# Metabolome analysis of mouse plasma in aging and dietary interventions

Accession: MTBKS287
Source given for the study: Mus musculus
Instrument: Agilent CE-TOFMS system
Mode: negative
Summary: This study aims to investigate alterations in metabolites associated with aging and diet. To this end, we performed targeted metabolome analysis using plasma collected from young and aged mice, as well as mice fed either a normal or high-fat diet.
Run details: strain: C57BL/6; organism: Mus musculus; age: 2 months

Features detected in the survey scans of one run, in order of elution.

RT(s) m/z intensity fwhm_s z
234 118.312 2.1e3 9 -
234 61.577 1.8e3 9 -
234 77.023 1.4e3 6 -
235 77.996 4.6e3 220 -
235 58.762 4.2e3 5 -
235 66.002 1.3e3 11 -
235 61.090 3.1e3 13 -
235 118.717 1.7e3 6 -
236 59.868 8.8e3 6 -
236 58.971 4.3e3 9 -
236 120.855 2.7e3 7 -
237 58.820 4.2e3 5 -
237 194.984 2.8e3 19 -
237 121.329 2.0e3 5 -
237 94.991 1.5e3 11 -
238 121.368 1.9e3 7 -
238 121.534 1.7e3 7 -
239 122.041 2.7e3 9 -
239 61.094 3.1e3 5 -
240 61.167 2.6e3 8 -
241 60.763 3.0e3 5 -
241 61.144 2.4e3 7 -
241 682.023 1.6e3 41 -
241 61.208 2.4e3 6 -
242 60.296 5.4e3 7 -
242 58.937 4.7e3 7 -
242 123.989 2.2e3 5 -
242 61.861 1.4e3 4 -
242 61.915 1.4e3 6 -
243 120.894 2.6e3 6 -
243 61.774 1.5e3 7 -
243 92.649 1.5e3 4 -
243 682.029 1.4e3 9 -
244 194.988 2.7e3 6 -
244 120.830 2.6e3 7 -
244 61.783 1.5e3 5 -
245 61.108 2.9e3 4 -
245 61.555 1.6e3 5 -
245 61.637 1.6e3 9 -
245 61.682 1.6e3 6 -
